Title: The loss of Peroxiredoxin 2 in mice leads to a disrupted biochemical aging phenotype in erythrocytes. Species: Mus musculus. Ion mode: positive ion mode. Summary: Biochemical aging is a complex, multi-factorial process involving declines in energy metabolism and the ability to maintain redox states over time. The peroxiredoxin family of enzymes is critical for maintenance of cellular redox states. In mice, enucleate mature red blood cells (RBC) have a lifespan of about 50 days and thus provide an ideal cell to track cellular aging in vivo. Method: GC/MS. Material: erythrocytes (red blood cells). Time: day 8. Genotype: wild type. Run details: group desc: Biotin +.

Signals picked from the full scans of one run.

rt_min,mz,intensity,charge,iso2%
14.71,372.4,3.7e5,-,-
14.71,178.3,3.4e5,-,-
14.71,302.4,3.4e5,-,-
14.71,343.2,3.4e5,1,-
14.71,176.1,3.4e5,-,-
14.71,235.3,3.0e5,-,-
14.72,131.1,5.4e6,-,-
14.72,151.2,1.5e6,-,-
14.72,76.1,1.4e6,-,-
14.72,125.1,1.3e6,-,-
14.72,165.2,1.3e6,-,-
14.72,164.2,8.0e5,-,-
14.72,166.2,7.9e5,-,-
14.72,126.2,7.7e5,-,-
14.72,152.2,7.4e5,-,-
14.72,139.2,7.0e5,-,-
14.72,260.3,6.9e5,-,-
14.72,218.3,6.0e5,-,-
14.72,112.1,5.6e5,-,-
14.72,98.1,4.4e5,-,-
14.72,234.3,3.8e5,-,-
14.72,72.1,9.1e5,-,-
14.72,218.2,5.2e5,-,-
14.72,54.2,3.4e5,-,-
14.72,329.4,1.5e7,1,4
14.72,368.4,7.6e6,1,5
14.72,353.4,5.4e6,1,6
14.72,328.4,5.1e6,-,-
14.72,71.1,4.3e6,-,-
14.72,135.1,3.5e6,-,-
14.72,247.3,3.3e6,1,7
14.72,128.2,3.3e6,-,-
14.72,83.1,2.6e6,1,26
14.72,123.1,2.1e6,-,-
14.72,146.2,2.1e6,-,-
14.72,163.2,2.1e6,-,-
14.72,458.4,2.0e6,1,10
14.72,327.2,1.8e6,-,-
14.72,275.3,1.7e6,1,5
14.72,132.1,1.7e6,-,-
14.72,134.2,1.7e6,-,-
14.72,144.2,1.7e6,-,-
14.72,217.2,1.6e6,-,-
14.72,173.2,1.6e6,-,-
14.72,111.1,1.6e6,-,-
14.72,122.2,1.5e6,-,-
14.72,148.2,1.5e6,-,-
14.72,443.4,1.5e6,1,9
14.72,219.3,1.4e6,-,-
14.72,367.5,1.4e6,-,-
14.72,233.3,1.3e6,-,-
14.72,108.1,1.2e6,-,-
14.72,127.2,1.2e6,-,-
14.72,326.3,1.1e6,-,-
14.72,177.2,1.1e6,-,-
14.72,191.2,1.0e6,-,-
14.72,193.2,1.0e6,-,-
14.72,82.2,1.0e6,-,-
14.72,205.3,9.8e5,-,-
14.72,246.3,9.7e5,-,-
14.72,137.2,9.5e5,-,-
14.72,301.2,9.4e5,-,-
14.72,80.1,9.2e5,-,-
14.72,136.2,9.0e5,-,-
14.72,187.2,8.5e5,-,-
14.72,259.3,8.4e5,-,-
14.72,206.3,8.3e5,-,-
14.72,227.2,7.8e5,-,-
14.72,174.2,7.6e5,-,-
14.72,274.3,7.5e5,-,-
14.72,245.3,7.4e5,-,-
14.72,169.1,7.2e5,-,-
14.72,110.1,6.8e5,-,-
14.72,197.2,6.7e5,-,-
14.72,196.2,6.6e5,-,-
14.72,325.5,6.3e5,-,-
14.72,340.5,6.2e5,-,-
14.72,103.1,6.2e5,-,-
14.72,179.2,5.8e5,-,-
14.72,78.1,5.7e5,-,-
14.72,186.2,5.6e5,-,-
14.72,202.3,5.3e5,-,-
14.72,241.2,5.2e5,-,-
14.72,188.3,4.7e5,-,-
14.72,216.3,4.7e5,-,-
14.72,212.2,4.6e5,-,-
14.72,90.2,4.3e5,-,-
14.72,231.3,4.0e5,-,-
14.72,194.2,3.9e5,-,-
14.72,182.3,3.9e5,-,-
14.72,352.8,3.8e5,-,-
14.72,366.6,3.7e5,-,-
14.72,311.2,3.7e5,-,-
14.72,192.3,3.7e5,-,-
14.72,190.3,3.4e5,-,-
14.72,299.4,3.4e5,-,-
14.72,198.3,3.4e5,-,-
14.72,456.5,3.1e5,-,-
14.72,114.2,3.0e5,-,-
14.72,211.0,2.9e5,-,-
14.72,230.2,2.8e5,-,-
14.72,184.2,2.8e5,-,-
14.72,154.1,2.8e5,-,-
14.73,129.1,2.6e7,-,-
14.73,73.0,1.7e7,-,-
14.73,75.0,9.5e6,-,-
14.73,95.1,8.0e6,1,27
14.73,121.1,7.7e6,-,-
14.73,57.1,7.1e6,1,7
14.73,81.1,6.8e6,-,-
14.73,119.1,6.7e6,-,-
14.73,145.1,6.4e6,-,-
14.73,55.1,6.1e6,-,-
14.73,107.1,5.6e6,-,-
14.73,105.1,5.1e6,-,-
14.73,69.1,5.0e6,-,-
14.73,133.1,4.9e6,-,-
14.73,130.1,4.8e6,-,-
14.73,120.1,4.5e6,-,-
14.73,93.1,4.4e6,-,-
14.73,159.2,4.2e6,-,-
14.73,147.2,4.1e6,-,-
14.73,109.1,3.8e6,-,-
14.73,91.1,3.8e6,-,-
14.73,79.1,3.6e6,-,-
14.73,67.1,3.5e6,-,-
14.73,143.1,3.4e6,-,-
14.73,161.2,3.3e6,-,-
14.73,213.2,2.9e6,-,-
14.73,160.2,2.8e6,-,-
14.73,255.3,2.7e6,1,8
14.73,74.1,2.5e6,-,-
14.73,117.1,2.4e6,-,-
14.73,149.2,2.1e6,-,-
14.73,203.2,1.8e6,1,-
14.73,157.2,1.7e6,-,-
14.73,118.2,1.6e6,-,-
14.73,106.1,1.5e6,-,-
14.73,155.1,1.5e6,-,-
14.73,77.0,1.5e6,-,-
14.73,158.2,1.5e6,-,-
14.73,199.2,1.4e6,-,-
14.73,175.2,1.3e6,-,-
14.73,68.2,1.3e6,-,-
14.73,215.3,1.3e6,-,-
14.73,201.2,1.3e6,-,-
14.73,56.1,1.2e6,-,-
14.73,94.1,1.2e6,-,-
14.73,116.1,1.2e6,-,-
14.73,189.2,1.2e6,-,-
14.73,92.1,1.2e6,-,-
14.73,162.2,1.1e6,-,-
14.73,171.1,1.1e6,-,-
14.73,214.3,1.0e6,-,-
14.73,185.2,9.5e5,-,-
14.73,367.0,9.4e5,-,-
14.73,301.4,9.3e5,-,-
14.73,115.1,9.2e5,-,-
14.73,70.2,8.8e5,-,-
14.73,142.2,8.2e5,-,-
14.73,352.4,8.0e5,-,-
14.73,229.3,7.8e5,-,-
14.73,156.1,7.5e5,-,-
14.73,228.3,7.0e5,-,-
14.73,172.2,6.8e5,-,-
14.73,273.3,6.4e5,-,-
14.73,141.2,5.8e5,-,-
14.73,101.1,5.7e5,-,-
14.73,200.2,5.6e5,-,-
14.73,104.1,5.6e5,-,-
14.73,181.2,5.0e5,-,-
14.73,283.3,4.8e5,-,-
14.73,313.3,4.6e5,-,-
14.73,209.1,4.5e5,-,-
14.73,195.2,4.4e5,-,-
14.73,325.0,4.4e5,-,-
14.73,170.2,4.2e5,-,-
14.73,89.1,4.1e5,-,-
14.73,53.1,4.0e5,-,-
14.73,183.2,3.8e5,-,-
14.73,61.1,3.8e5,-,-
14.73,254.3,3.7e5,-,-
14.73,457.4,3.2e5,-,-
14.73,168.2,3.1e5,-,-
14.73,339.4,3.0e5,-,-
14.73,66.1,3.0e5,-,-
14.73,65.1,3.0e5,-,-
14.82,206.6,6.4e5,-,-
14.95,206.3,3.5e5,-,-
15.13,72.4,3.2e5,-,-
15.14,206.3,3.8e5,-,-
15.31,206.5,5.5e5,-,-
15.37,206.3,4.7e5,-,-
15.39,206.0,3.0e5,-,-
15.42,206.6,6.0e5,-,-
15.45,146.6,3.0e5,-,-
15.59,72.5,4.7e5,-,-
15.61,206.3,4.5e5,-,-
15.76,206.1,3.2e5,-,-
15.84,206.5,5.3e5,-,-
15.97,206.2,3.5e5,-,-
16.02,72.6,5.9e5,-,-
16.20,206.2,3.2e5,-,-
16.38,311.3,9.3e5,1,9
16.56,206.2,3.7e5,-,-
16.67,206.2,3.9e5,-,-
16.80,206.6,1.1e6,-,-
17.04,206.1,3.4e5,-,-
17.05,206.5,6.9e5,-,-
17.15,72.5,6.4e5,-,-
17.23,206.4,4.4e5,-,-
17.38,206.2,4.4e5,-,-
17.43,280.6,2.8e5,-,-
17.53,96.1,2.9e5,-,-
17.60,72.4,3.2e5,-,-
17.62,206.4,4.7e5,-,-
17.71,146.7,3.0e5,-,-
17.73,72.6,5.3e5,-,-
17.77,206.6,4.8e5,-,-
17.80,206.1,3.0e5,-,-
